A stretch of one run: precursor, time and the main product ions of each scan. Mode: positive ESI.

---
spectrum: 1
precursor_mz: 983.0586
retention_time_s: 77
MZ: [243.0211,342.0294,495.6715,520.9769,531.4991,614.4739,680.0388,750.3262,763.9219,793.8423,849.7038,870.9905,879.9155,880.1030,921.9046,922.0221,923.0253,924.0256,944.0596]
rel_int: [11,12,9,11,11,13,5,17,8,10,5,11,10,13,7,100,25,10,18]

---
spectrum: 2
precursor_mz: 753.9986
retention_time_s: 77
MZ: [203.9489,249.1616,274.8926,280.8553,299.9242,407.0769,440.0067,487.9276,494.8380,501.8933,514.0507,536.8459,544.8901,575.1520,582.8455,700.8364,711.9633,712.9479,713.9614,715.9365,721.9741,732.9203]
rel_int: [8,9,12,7,7,8,8,8,7,11,7,12,8,11,10,9,100,9,18,8,7,8]

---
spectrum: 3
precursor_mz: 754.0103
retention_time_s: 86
MZ: [281.0438,294.9345,303.9900,322.9259,386.9707,412.8670,474.8254,480.8813,490.8473,497.1766,509.4717,519.0287,520.9800,578.8770,584.7478,599.9401,681.0146,683.9543,711.9578,712.9651,713.9498,716.7198]
rel_int: [15,11,10,7,9,9,10,12,15,9,16,10,7,7,10,8,9,12,100,10,34,14]

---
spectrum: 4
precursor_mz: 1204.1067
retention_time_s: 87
MZ: [283.1006,284.1185,285.1153,541.0057,568.8278,593.8449,622.9850,631.6703,657.5527,681.0090,684.4539,800.4323,837.2370,896.7438,912.7573,922.0234,943.9930,944.9908,946.9305,972.3914,974.5741,1005.9517]
rel_int: [34,15,15,14,8,7,14,8,11,11,11,14,14,11,8,9,100,34,13,8,11,16]

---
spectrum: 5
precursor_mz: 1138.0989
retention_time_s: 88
MZ: [181.0515,217.0987,219.0106,283.0974,514.8729,532.0969,564.8932,759.8404,762.8502,784.9139,821.7906,836.8686,838.3070,853.7294,861.7375,922.0131,922.2259,943.9967,944.9979,948.8282,1005.9480,1007.9651]
rel_int: [12,39,12,12,11,9,16,10,11,10,10,9,9,9,9,100,13,53,11,11,9,9]

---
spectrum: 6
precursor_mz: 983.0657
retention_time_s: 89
MZ: [227.1789,273.9304,365.9048,545.9554,562.8239,570.0139,604.9351,691.3975,704.8328,718.9226,721.1078,742.6232,780.0782,780.8523,791.6842,831.6808,858.9138,922.0057,923.0148,923.2039,943.9866,944.9962]
rel_int: [5,7,9,6,6,6,6,6,5,5,8,4,4,6,5,4,4,100,22,6,11,8]

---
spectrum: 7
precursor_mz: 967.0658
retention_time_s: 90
MZ: [283.1022,307.0120,341.1382,466.2312,498.5024,502.9167,510.5011,511.1497,536.8318,547.1108,589.7792,596.8567,607.8740,614.9649,636.0629,666.9260,866.6304,921.4610,922.0056,923.0067]
rel_int: [16,12,22,11,22,13,11,7,9,11,16,8,6,18,17,11,14,15,100,18]

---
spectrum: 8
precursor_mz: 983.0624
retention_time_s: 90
MZ: [237.0752,388.8533,395.4414,424.4864,580.7892,586.7637,586.8366,625.6852,626.1543,628.2004,630.0584,643.3892,711.0629,720.7202,727.3608,728.7210,739.9669,816.7601,922.0049,923.0152,924.0198,943.9955]
rel_int: [8,8,11,12,15,9,8,13,9,10,9,14,15,8,9,11,10,10,100,20,11,11]

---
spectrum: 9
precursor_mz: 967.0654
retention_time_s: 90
MZ: [283.0992,418.0083,472.9147,547.4659,586.9882,632.7933,673.1266,690.1494,699.4999,702.9561,705.1382,715.2044,724.1392,741.7853,744.7937,756.9736,790.0038,838.8940,919.0312,922.0148,922.1165,923.0134]
rel_int: [8,19,8,16,10,9,8,14,10,8,10,8,12,9,8,11,10,15,10,100,9,38]

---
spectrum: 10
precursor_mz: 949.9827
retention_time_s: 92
MZ: [181.0777,283.1046,424.4619,433.4905,490.1333,498.4860,602.0871,646.5767,653.7851,670.9699,696.6757,760.6252,763.8524,868.9913,891.1194,922.0028,940.9667,941.0063,941.1395,941.4750,945.0147,945.9902]
rel_int: [20,44,14,17,19,17,19,20,14,18,14,14,15,15,17,100,14,22,16,17,24,49]

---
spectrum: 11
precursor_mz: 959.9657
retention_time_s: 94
MZ: [283.1038,317.1233,351.0263,424.4753,442.0307,465.7600,480.4883,490.5960,508.0273,570.7437,589.9797,641.8724,645.1589,655.1616,687.3310,690.8129,700.0720,797.7650,886.1094,898.0483,925.0413,957.9993]
rel_int: [11,11,10,13,19,10,18,9,9,11,10,11,15,14,10,10,9,14,13,11,11,100]

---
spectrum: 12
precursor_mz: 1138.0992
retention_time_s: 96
MZ: [217.0965,218.0997,283.1046,354.0109,542.3938,591.9158,656.9477,661.8307,678.9927,718.7277,728.8026,729.5824,818.0492,847.8350,922.0116,922.1194,922.1718,923.0080,943.9941,944.9899,1011.9483,1091.9596]
rel_int: [96,11,15,9,12,10,7,9,8,9,8,8,7,8,100,7,7,17,58,20,8,8]

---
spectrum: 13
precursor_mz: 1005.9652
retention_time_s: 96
MZ: [185.0430,271.0992,274.0867,283.1178,518.8759,575.8115,582.7607,593.5446,607.0667,646.9228,722.1760,738.9921,756.3710,769.9544,777.7120,847.9391,870.8716,882.8682,922.0011,943.9955,944.9866,1005.9561]
rel_int: [13,10,7,12,7,8,7,13,8,8,9,8,14,8,7,8,9,12,14,100,33,67]

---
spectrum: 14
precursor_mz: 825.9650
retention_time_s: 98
MZ: [356.9066,453.0169,473.1046,507.1096,516.8836,527.9280,548.7820,554.8606,570.0807,583.9155,588.0067,592.9182,616.8985,647.0535,690.0148,712.9561,779.0680,822.0046,822.0471,822.9983,824.0114,825.9664]
rel_int: [7,6,6,5,5,6,6,5,5,6,5,5,5,6,5,5,6,10,14,6,5,100]

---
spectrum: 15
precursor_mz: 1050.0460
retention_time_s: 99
MZ: [183.1008,299.0620,547.5100,576.5902,647.9531,679.0358,684.0915,728.8332,736.2902,771.8683,774.0161,922.0085,923.0145,923.1431,941.2222,1005.9338,1009.9462,1011.8896,1013.9306,1023.9923,1029.4298,1039.7478]
rel_int: [11,18,16,12,11,10,12,9,14,10,16,100,12,10,10,14,11,13,14,10,22,14]

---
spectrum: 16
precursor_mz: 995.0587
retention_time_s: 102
MZ: [432.9145,433.6841,435.8524,459.0374,559.1143,578.6271,590.8933,628.9274,673.0624,675.8194,679.9380,683.9636,685.9392,700.7928,714.7819,718.8959,789.9898,922.0163,923.0157,924.0353,967.9692,982.1003]
rel_int: [4,7,3,8,7,5,7,9,7,8,3,9,12,7,10,5,4,100,23,9,6,6]

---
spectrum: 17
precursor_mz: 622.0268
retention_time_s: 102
MZ: [245.0415,247.9883,268.0573,287.1585,293.1222,308.0630,326.9785,333.9538,338.9631,340.0518,340.8685,367.0056,413.9992,426.9125,456.8803,476.9921,477.9917,483.0290,540.0013,601.1198,604.2009,622.0318]
rel_int: [10,9,9,8,13,8,11,8,7,9,9,8,9,10,10,8,9,10,28,9,8,100]

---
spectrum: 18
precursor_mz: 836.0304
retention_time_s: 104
MZ: [265.1157,282.0130,283.9872,456.9529,459.0854,468.9478,472.9482,526.9081,540.8994,589.7411,634.8589,642.9512,654.8890,666.8022,689.0804,726.9304,781.7548,808.0106,808.4305,809.0067,809.0590,836.0389]
rel_int: [13,11,10,10,7,10,12,10,8,11,8,10,14,9,9,8,10,100,8,16,14,48]

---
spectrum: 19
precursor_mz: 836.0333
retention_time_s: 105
MZ: [222.0671,387.9201,438.8241,482.7090,518.9321,526.6976,532.7541,561.8188,562.0762,564.7095,575.5104,578.8577,632.0527,642.7028,647.6890,660.9192,675.9642,742.9870,748.0302,808.0090,809.0046,836.0323]
rel_int: [11,13,11,7,7,10,8,9,8,11,8,11,8,9,6,6,17,8,6,100,36,29]

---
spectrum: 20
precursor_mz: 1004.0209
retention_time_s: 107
MZ: [202.1689,369.9012,382.8699,543.4868,563.9337,616.7763,618.7903,653.8001,664.8423,719.3904,773.5969,793.1984,811.5424,830.0145,921.9954,922.0233,922.1518,943.9871,944.1436,944.6270,944.9881,946.0251]
rel_int: [7,6,10,5,5,6,8,8,6,6,10,7,7,6,5,8,5,100,8,6,25,11]

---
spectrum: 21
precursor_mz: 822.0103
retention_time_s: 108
MZ: [306.0878,341.1914,364.1226,412.2694,447.8616,451.5421,514.7056,526.7401,535.8326,561.0717,577.9761,582.7873,604.8453,625.6849,627.7616,663.0129,664.8876,668.9046,693.9649,766.2363,822.0148]
rel_int: [23,23,14,14,16,15,17,10,15,15,8,8,16,12,11,19,22,8,11,18,100]

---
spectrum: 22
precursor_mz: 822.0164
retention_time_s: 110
MZ: [368.8798,465.9785,485.2204,530.8369,593.5329,606.8076,635.1001,636.7654,640.8278,644.9521,693.9232,789.9877,822.0169]
rel_int: [11,9,7,9,7,10,5,7,8,5,6,9,100]

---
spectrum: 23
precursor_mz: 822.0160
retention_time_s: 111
MZ: [254.9069,385.1289,456.9000,476.2597,480.0385,510.7838,561.8294,563.4360,581.4340,587.8485,638.9229,641.7463,645.8760,655.8524,663.8194,671.8285,676.7025,693.9158,696.0712,729.8820,822.0192]
rel_int: [20,14,13,22,7,12,14,24,7,18,21,14,14,14,14,13,9,12,13,19,100]

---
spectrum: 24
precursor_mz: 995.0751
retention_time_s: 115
MZ: [407.9174,414.2678,421.4270,434.8436,440.6543,489.4777,626.8452,759.8318,779.6219,789.9662,801.8790,806.7086,822.9857,824.5999,836.0471,858.8261,861.0469,899.2060,922.0079,923.0297,938.9794,955.9950]
rel_int: [10,10,16,10,8,11,9,7,11,9,7,6,5,9,6,9,5,8,100,13,5,7]

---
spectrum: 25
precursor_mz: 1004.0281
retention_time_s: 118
MZ: [233.0816,435.0787,460.0488,491.7469,643.7477,672.9130,712.1501,728.7838,731.8778,752.8698,784.8826,806.7051,822.9061,872.0458,881.9752,899.9002,922.0163,923.0031,943.9907,944.9824,945.0627,1001.9337]
rel_int: [10,9,9,6,8,7,7,7,8,13,10,10,7,6,11,7,28,8,100,19,9,9]

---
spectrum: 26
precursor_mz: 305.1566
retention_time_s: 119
MZ: [229.0734,239.0494,243.2307,285.2828,286.2827,288.9227,305.1590]
rel_int: [9,8,8,6,7,6,100]

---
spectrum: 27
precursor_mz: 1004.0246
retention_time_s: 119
MZ: [395.4793,416.4556,433.4863,451.4843,506.0229,519.5222,545.4872,552.0201,629.9476,636.8575,675.7670,678.0121,679.7979,684.1655,700.9914,743.6331,792.2253,895.3635,922.0250,943.9881,944.9937,995.9313]
rel_int: [7,7,10,7,10,6,7,8,7,6,6,6,8,8,6,6,8,6,14,100,34,8]

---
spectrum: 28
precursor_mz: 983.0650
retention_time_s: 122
MZ: [251.0653,586.0804,588.0580,606.8022,612.8303,619.1411,640.7728,641.9657,654.8835,681.0333,698.3683,700.8221,848.1631,922.0161,923.0101,923.0752,943.9975,980.0632]
rel_int: [15,4,16,7,8,14,9,8,10,8,10,11,13,100,45,21,15,12]

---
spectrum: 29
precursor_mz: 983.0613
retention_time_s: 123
MZ: [175.0248,215.0330,251.1017,393.0046,531.0289,536.9570,578.9052,597.8038,612.9172,620.9108,652.6940,698.7919,752.8996,772.7923,776.6819,790.0013,852.8624,922.0059,923.0145,924.0146,943.8896,943.9945]
rel_int: [7,10,5,9,9,6,5,6,6,6,5,6,6,8,6,5,6,100,8,5,10,13]

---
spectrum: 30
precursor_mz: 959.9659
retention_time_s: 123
MZ: [215.0383,423.9660,433.4755,468.7621,496.8519,498.9930,539.8094,579.9479,613.7310,653.1888,697.4673,698.0642,714.9740,729.9359,746.5396,769.7652,772.0579,778.9154,902.0306,905.0349,922.0186,957.9946]
rel_int: [18,20,13,11,10,18,10,14,14,11,13,11,12,10,18,15,16,13,11,12,12,100]

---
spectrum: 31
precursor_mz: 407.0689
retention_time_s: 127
MZ: [196.1273,215.0270,216.0222,249.0602,277.1870,311.0385,313.0275,321.0022,357.2242]
rel_int: [15,100,11,21,21,11,10,11,9]

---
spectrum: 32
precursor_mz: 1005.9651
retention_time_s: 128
MZ: [215.0277,251.0769,378.2869,438.8611,440.8983,489.4808,582.6053,607.8934,663.6094,699.8204,765.7503,821.6158,863.9546,882.9918,924.0092,943.9877,945.0159,945.0994,945.9921,947.0379,992.4942,1005.9590]
rel_int: [7,10,7,8,10,8,6,8,8,7,8,8,8,8,7,100,12,7,7,7,6,49]

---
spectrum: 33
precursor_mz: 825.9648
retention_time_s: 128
MZ: [175.0226,211.0667,220.9417,258.1379,280.9805,301.9337,415.8651,454.8070,480.8349,520.6907,540.9213,569.0518,608.1194,619.0580,652.1127,695.9479,722.8923,745.4515,766.2218,822.0221,823.0261,825.9662]
rel_int: [10,8,7,5,7,8,8,5,11,8,7,6,4,9,6,4,4,3,5,7,5,100]

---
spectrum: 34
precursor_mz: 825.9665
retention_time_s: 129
MZ: [215.0253,259.9725,268.0121,467.8657,470.7492,500.9256,508.8621,542.9266,545.9386,564.8143,581.9224,617.9936,642.8241,649.0023,652.8589,654.4637,694.0033,705.1286,711.0773,822.0287,823.0256,825.9641]
rel_int: [12,6,8,5,8,6,4,6,4,7,4,5,6,4,6,4,6,4,7,7,10,100]

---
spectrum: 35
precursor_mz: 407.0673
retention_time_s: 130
MZ: [168.9865,195.0695,212.1062,215.0250,217.0277,218.0255,218.0827,240.9174,241.9861,252.9485,267.0133,280.1059,294.8926,322.8821,339.2901,343.1718,343.2191]
rel_int: [15,12,10,100,8,10,10,10,8,6,6,14,13,11,11,4,5]

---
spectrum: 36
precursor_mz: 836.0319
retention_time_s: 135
MZ: [209.0808,366.0358,434.0783,436.8281,476.9293,496.8888,499.8062,540.9070,566.8849,585.9505,590.1474,595.9703,599.4110,600.0004,661.1602,680.0067,692.3105,767.1273,807.9051,807.9937,808.9973,836.0439]
rel_int: [16,11,17,10,10,13,13,11,14,15,12,10,12,9,9,11,16,11,11,100,29,70]

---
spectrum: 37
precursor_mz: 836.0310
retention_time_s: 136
MZ: [270.9331,334.9477,340.1371,478.9045,484.8802,514.0971,518.8582,519.8917,530.9177,552.8431,560.9867,570.0223,577.0679,584.8722,633.0802,638.2397,674.0755,682.3225,701.2962,808.0010,809.0118,836.0313]
rel_int: [10,10,14,11,12,12,11,17,10,11,17,11,14,10,29,11,10,13,15,100,22,71]

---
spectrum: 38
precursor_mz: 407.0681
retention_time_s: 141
MZ: [181.0948,215.0282,215.1015,215.1332,216.0386,217.0213,223.0054,225.0514,248.1458,248.9860,252.0175,264.9584,268.9996,288.9004,303.0731,321.1523,357.2315]
rel_int: [5,100,3,5,8,13,9,5,13,7,4,6,3,5,4,6,3]

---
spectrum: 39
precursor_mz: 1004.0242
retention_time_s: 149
MZ: [279.0928,422.2056,617.0250,625.9274,634.0687,661.5564,677.9878,699.2612,713.1258,728.9534,745.1794,757.0515,762.9418,798.9462,813.9144,841.7665,883.0162,943.9897,944.0911,944.9953,945.9844,946.0483]
rel_int: [13,14,10,10,25,13,11,14,15,10,10,12,12,16,14,12,10,100,19,16,11,14]

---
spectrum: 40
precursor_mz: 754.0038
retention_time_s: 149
MZ: [197.1204,270.9429,301.0710,325.0544,382.9801,427.4519,433.0488,464.9272,466.9629,494.8937,509.7507,510.2373,541.6989,543.0097,543.9440,559.5864,569.9097,577.1063,620.9476,663.0096,711.9472,713.9615]
rel_int: [14,14,20,9,13,17,9,9,10,9,9,12,16,9,13,13,10,9,9,12,100,22]

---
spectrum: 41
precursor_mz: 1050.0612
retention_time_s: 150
MZ: [234.0161,266.1319,301.0623,302.0839,304.0751,389.0547,625.9869,672.4119,731.5220,786.8264,830.9894,883.7828,902.7185,922.0065,923.0146,956.9034,987.9846,989.9445,1005.9590,1013.9057,1029.8820,1048.0181]
rel_int: [12,16,17,14,13,14,19,14,14,14,14,20,18,100,43,11,17,12,33,20,16,15]

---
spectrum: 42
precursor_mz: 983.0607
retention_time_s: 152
MZ: [199.0517,412.8785,456.5542,497.8913,503.9401,533.1144,578.5179,610.8837,616.1129,631.1760,708.6661,736.3047,750.1274,791.9718,796.7262,825.7363,873.5891,922.0089,922.9981,923.0505,923.1277,943.9839]
rel_int: [7,11,7,8,11,6,10,6,8,7,6,6,8,6,5,5,6,100,25,10,10,28]

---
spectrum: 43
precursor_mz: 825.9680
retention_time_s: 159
MZ: [289.7547,327.1928,436.9112,482.9988,501.0118,522.4207,534.9607,581.9340,604.8312,619.4901,636.1230,646.3021,658.9356,690.0297,695.0538,696.3159,713.8867,733.0338,742.8619,785.9972,822.0175,825.9676]
rel_int: [6,4,5,4,5,7,5,5,4,5,5,4,5,6,8,5,4,7,4,4,9,100]

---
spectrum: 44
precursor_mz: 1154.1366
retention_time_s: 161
MZ: [211.1423,235.0909,250.1751,250.9324,510.4056,565.1975,667.9861,695.7721,723.9115,770.9068,789.0240,852.8144,896.7970,897.7195,922.0020,943.0674,943.1406,943.9891,944.9978,948.0295,1043.8269,1100.6211]
rel_int: [16,12,20,14,17,17,15,11,13,15,14,11,16,13,19,15,20,100,51,14,14,12]

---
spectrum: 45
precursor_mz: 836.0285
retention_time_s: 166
MZ: [277.0496,372.8387,391.0799,396.1818,444.2535,447.4690,451.1383,476.5058,480.2487,480.8548,502.8940,551.0406,552.8459,579.8466,590.0228,602.9494,606.0034,651.1719,807.8806,807.9965,809.0029,836.0342]
rel_int: [14,9,12,10,11,11,11,11,11,11,18,12,16,17,10,11,10,12,10,100,16,65]

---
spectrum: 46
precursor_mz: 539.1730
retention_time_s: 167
MZ: [185.9494,233.0694,241.0915,274.9205,310.0539,318.0209,319.1884,326.1086,330.1416,337.1255,356.0653,375.9766,403.0280,419.2234,428.9898,435.1581,454.9317,457.1442,481.0131,504.1847,507.0255,539.1722]
rel_int: [7,10,7,7,8,9,10,8,8,8,8,15,7,7,11,10,11,11,8,7,10,100]

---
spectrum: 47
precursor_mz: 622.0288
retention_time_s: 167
MZ: [183.0737,211.1385,228.0990,233.1234,237.1178,256.9294,301.1334,323.0965,347.0286,380.8166,400.8279,416.8817,430.4808,441.3530,443.1525,460.1686,477.9815,504.9631,507.0471,510.6150,540.0021,622.0284]
rel_int: [6,5,14,6,9,6,6,5,8,5,7,7,7,9,6,5,7,5,6,5,17,100]

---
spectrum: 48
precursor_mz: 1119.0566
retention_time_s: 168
MZ: [198.0512,203.0509,233.1286,285.0895,379.1709,554.0470,600.0399,617.9742,811.8942,890.8951,922.0213,925.7833,937.9652,942.0951,943.9936,944.0706,944.9991,1009.9888,1011.8557,1014.9678,1020.9646,1049.9171]
rel_int: [56,5,7,7,8,8,7,6,5,8,12,8,5,7,100,8,25,5,7,9,6,10]

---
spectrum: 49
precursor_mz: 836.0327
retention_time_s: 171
MZ: [257.1750,299.1588,325.8532,344.2357,366.0293,424.8018,441.1638,491.7690,524.1624,524.7828,528.8692,553.9135,560.2073,564.8926,584.2327,603.7306,680.3898,699.7303,720.4000,764.2667,807.9978,836.0349]
rel_int: [14,13,13,15,11,14,11,12,11,17,11,15,17,11,14,20,11,13,11,14,100,70]

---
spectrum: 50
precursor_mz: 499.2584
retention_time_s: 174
MZ: [194.1238,200.1131,211.0826,213.1202,217.1176,218.1282,254.9830,267.1237,272.1368,286.9815,314.1692,315.1647,346.1555,363.1772,364.1828,381.1954,404.9829,446.2125,453.1971,454.2166,474.2142,475.2128]
rel_int: [7,10,7,7,81,10,8,7,18,8,57,8,27,48,12,7,13,21,28,8,100,24]

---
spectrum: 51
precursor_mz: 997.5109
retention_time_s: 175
MZ: [208.0582,315.1816,423.9100,427.2465,428.4537,450.9164,525.2997,534.2355,571.2572,605.3832,607.9495,616.0319,637.8409,684.3560,685.3483,693.9211,740.8614,791.8109,816.9037,922.0067,923.0179,997.5140]
rel_int: [17,12,18,14,15,12,15,17,19,13,15,13,12,68,45,11,12,15,12,84,15,100]

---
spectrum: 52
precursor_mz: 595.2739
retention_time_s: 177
MZ: [187.0700,203.0621,207.1110,228.1350,235.0968,253.1163,254.1160,259.1468,274.1031,313.1132,315.1635,331.1277,350.1295,368.1441,368.9619,369.1375,375.1667,385.1774,402.1926,403.1566,404.1603,450.1953]
rel_int: [22,15,16,23,25,100,14,19,42,14,15,16,14,24,15,18,14,18,18,35,15,15]

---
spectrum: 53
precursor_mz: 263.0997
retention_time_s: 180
MZ: [198.1022,206.0776,217.0749,218.0737,218.0992,219.0882,220.1017,235.0861,236.0894,246.0860,247.0869,249.0890,250.0890]
rel_int: [27,27,100,18,40,61,42,65,25,22,60,22,10]

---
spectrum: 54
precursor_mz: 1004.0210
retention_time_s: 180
MZ: [267.1071,363.0525,385.4349,480.4861,540.0194,622.8594,633.6874,688.8202,701.6500,747.4903,757.0139,769.9384,774.2126,789.8347,845.1667,845.9617,856.0094,922.0122,943.9896,944.9401,944.9984,992.4488]
rel_int: [11,20,20,19,17,12,21,12,14,17,15,11,15,13,12,14,14,30,100,14,27,13]

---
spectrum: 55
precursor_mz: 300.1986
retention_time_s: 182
MZ: [193.1369,197.1057,202.1066,211.1385,213.0492,216.1232,237.2213,239.0895,241.1436,242.1335,244.1270,268.0833,273.1540,283.1061,284.1836]
rel_int: [33,10,100,6,8,69,8,12,8,19,8,6,8,10,7]

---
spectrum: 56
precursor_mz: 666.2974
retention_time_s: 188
MZ: [188.1055,336.1110,342.9416,359.8882,381.1601,384.8035,398.8691,447.0286,449.4351,478.0509,479.0237,479.1503,483.0889,488.1081,491.1406,527.1606,544.8988,550.3501,563.7081,569.3083,570.3439,578.0490]
rel_int: [10,13,9,9,11,8,9,8,9,8,8,9,11,11,13,12,8,10,15,100,13,9]

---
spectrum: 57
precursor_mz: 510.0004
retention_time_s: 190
MZ: [234.1201,264.0977,265.1006,267.1097,268.1245,285.1140,308.9066,319.0965,322.9223,336.9876,339.6678,363.1633,376.9729,386.9855,395.4781,413.9323,414.4582,426.0401,433.9364,482.9863,497.1923,507.5162]
rel_int: [7,9,8,100,7,6,6,13,7,6,7,8,8,6,15,9,7,7,8,10,6,13]

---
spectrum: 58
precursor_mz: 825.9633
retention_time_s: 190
MZ: [230.1077,267.1089,304.1092,306.1971,335.0219,337.0254,339.1177,350.0860,357.2009,399.0009,428.9752,454.8292,484.8897,488.8824,515.1901,591.9374,627.6990,632.0194,692.5714,767.0573,822.0181,825.9661]
rel_int: [8,6,5,7,9,7,7,8,5,5,5,5,8,5,6,7,6,5,5,6,13,100]

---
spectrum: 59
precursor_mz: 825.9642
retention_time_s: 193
MZ: [239.1562,267.1053,268.8865,297.0647,335.0277,410.0808,412.1656,414.7772,455.0864,468.0381,524.4670,563.9702,612.7200,649.2774,693.9395,694.2825,694.9504,708.0549,731.8859,785.1050,823.0172,825.9643]
rel_int: [8,6,6,12,10,6,6,6,7,10,11,6,8,8,8,7,7,8,8,6,8,100]

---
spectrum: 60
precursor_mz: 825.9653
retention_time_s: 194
MZ: [312.0630,350.9678,354.9488,425.9431,464.8551,468.0921,475.9673,507.9405,522.8553,542.9890,547.1871,551.8842,566.8975,577.3904,581.9491,591.0030,607.1118,641.9092,686.3891,699.7544,822.0311,825.9619]
rel_int: [8,10,9,9,12,9,9,9,7,7,7,9,10,12,7,9,7,10,11,13,20,100]

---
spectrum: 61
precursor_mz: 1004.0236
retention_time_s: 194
MZ: [174.0346,215.1043,411.0112,473.5265,505.1628,523.0027,548.5190,668.8783,688.9094,705.6099,756.2646,767.9402,801.9866,805.8438,808.0190,820.6327,829.3055,922.0007,923.9929,941.9743,943.9864,944.9858]
rel_int: [6,6,6,6,11,6,7,7,9,6,6,6,6,7,7,7,8,17,7,7,100,12]

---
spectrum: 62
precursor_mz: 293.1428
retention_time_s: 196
MZ: [175.0776,183.0650,187.0017,202.1066,203.0650,205.0829,212.9318,218.0975,221.1339,226.0172,233.0374,233.0747,233.1061,233.9611,244.8987,249.1109,257.1033,259.0887,266.0663,271.1272,272.1280,277.1032]
rel_int: [48,27,25,59,31,39,30,40,35,41,33,72,26,30,21,80,30,21,31,100,31,70]

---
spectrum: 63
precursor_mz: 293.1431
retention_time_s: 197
MZ: [186.9562,189.0468,196.0846,203.1241,205.0865,210.0583,216.1184,218.0965,221.0769,233.0650,234.0723,248.1249,249.1135,251.0769,270.9815,271.1276,272.1289,273.0988,273.9536,277.0937,287.0626,293.1463]
rel_int: [6,15,11,10,7,8,14,12,10,30,12,16,7,22,7,37,15,17,12,63,8,100]

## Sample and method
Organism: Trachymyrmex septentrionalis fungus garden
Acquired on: maXis
Method: C18 reversed phase, ESI, maXis Q-TOF
Material: fungus garden
Extract: dichloromethane/methanol
Project: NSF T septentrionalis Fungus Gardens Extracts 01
